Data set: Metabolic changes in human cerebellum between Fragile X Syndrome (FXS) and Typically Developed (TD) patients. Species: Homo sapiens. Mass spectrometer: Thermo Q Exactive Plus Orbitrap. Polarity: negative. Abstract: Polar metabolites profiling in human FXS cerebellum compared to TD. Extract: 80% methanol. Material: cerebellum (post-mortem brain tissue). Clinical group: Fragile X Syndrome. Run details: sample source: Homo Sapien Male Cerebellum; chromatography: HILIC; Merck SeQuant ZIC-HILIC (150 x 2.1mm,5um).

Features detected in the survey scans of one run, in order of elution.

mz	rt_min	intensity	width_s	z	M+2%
261.073	10.98	1.1e5	14	-	-
100.003	10.98	2.9e4	23	-	-
151.039	10.98	2.6e4	42	-	-
134.894	11.01	2.1e5	12	-	-
138.970	11.01	1.7e5	6	-	-
84.008	11.01	1.7e5	26	-	-
333.029	11.01	2.8e4	10	2	-
197.894	11.03	3.6e4	9	-	-
110.024	11.03	2.9e4	89	-	-
247.057	11.03	4.9e4	12	-	-
121.028	11.05	2.2e5	15	-	-
91.021	11.05	2.1e5	18	-	-
118.941	11.05	1.9e5	13	-	-
217.854	11.05	1.3e5	16	-	-
158.934	11.05	6.5e4	15	-	-
218.852	11.05	4.4e4	13	-	-
134.915	11.05	4.2e4	16	-	-
214.870	11.05	3.4e4	15	-	-
194.936	11.05	3.3e4	12	-	-
337.797	11.05	3.0e4	16	-	-
169.086	11.05	3.0e4	16	-	-
338.795	11.05	3.0e4	17	-	-
296.820	11.06	6.3e4	6	1	5
316.779	11.06	3.1e4	7	-	-
250.847	11.06	2.9e4	10	-	-
216.909	11.08	1.6e5	9	-	-
194.927	11.08	1.5e5	9	-	-
143.915	11.08	1.5e5	83	-	-
294.831	11.08	1.5e5	9	1	10
161.913	11.08	1.3e5	147	-	-
98.023	11.08	1.3e5	100	-	-
120.065	11.08	1.1e5	23	-	-
98.955	11.08	9.6e4	12	-	-
170.890	11.08	8.0e4	13	-	-
197.885	11.08	4.8e4	9	-	-
179.882	11.08	4.4e4	9	-	-
172.885	11.08	3.3e4	12	-	-
232.883	11.08	3.1e4	9	-	-
259.840	11.08	3.1e4	4	-	-
194.890	11.08	2.7e4	7	-	-
272.829	11.08	2.4e4	9	-	-
340.796	11.08	3.7e4	15	-	-
308.048	11.08	2.7e4	13	-	-
148.051	11.10	2.0e5	9	-	-
163.062	11.10	1.7e5	9	-	-
136.051	11.10	1.5e5	9	-	-
134.035	11.10	1.5e5	7	-	-
122.035	11.10	1.4e5	9	-	-
157.051	11.10	1.2e5	10	-	-
91.029	11.10	1.2e5	4	-	-
120.056	11.10	1.2e5	9	-	-
186.078	11.10	1.0e5	9	-	-
130.040	11.10	1.0e5	9	-	-
133.051	11.10	1.0e5	9	-	-
175.062	11.10	1.0e5	9	-	-
92.024	11.10	9.9e4	9	-	-
150.066	11.10	9.6e4	15	-	-
121.051	11.10	9.3e4	9	-	-
118.040	11.10	8.8e4	9	-	-
189.078	11.10	8.0e4	7	-	-
147.067	11.10	8.0e4	9	-	-
162.066	11.10	7.7e4	9	-	-
124.051	11.10	7.5e4	7	-	-
177.077	11.10	7.3e4	7	-	-
442.018	11.10	7.1e4	15	-	-
105.045	11.10	6.8e4	9	-	-
187.062	11.10	6.5e4	7	-	-
160.051	11.10	6.2e4	7	-	-
149.046	11.10	6.2e4	9	-	-
198.078	11.10	5.8e4	7	-	-
144.056	11.10	5.4e4	7	-	-
110.035	11.10	5.3e4	7	-	-
173.046	11.10	4.8e4	7	-	-
250.837	11.10	4.3e4	7	-	-
216.089	11.10	4.3e4	7	-	-
138.066	11.10	4.1e4	7	-	-
146.071	11.10	4.0e4	7	-	-
190.073	11.10	3.9e4	7	-	-
166.061	11.10	3.9e4	7	-	-
119.024	11.10	3.9e4	6	-	-
111.055	11.10	3.7e4	28	-	-
210.078	11.10	3.5e4	7	-	-
93.008	11.10	3.4e4	7	-	-
225.089	11.10	3.2e4	6	-	-
228.089	11.10	3.1e4	12	-	-
146.035	11.10	3.0e4	6	-	-
212.094	11.10	3.0e4	6	-	-
191.057	11.10	3.0e4	7	-	-
200.094	11.10	2.9e4	7	-	-
211.073	11.10	2.6e4	6	-	-
151.050	11.10	2.6e4	7	-	-
239.105	11.10	2.5e4	7	-	-
127.014	11.10	2.5e4	15	-	-
110.999	11.10	2.4e4	26	-	-
226.073	11.10	2.3e4	4	-	-
243.100	11.10	2.2e4	4	-	-
334.798	11.11	2.7e4	12	-	-
216.919	11.13	6.6e4	16	-	-
250.857	11.13	3.0e4	15	-	-
182.988	11.13	3.0e4	73	-	-
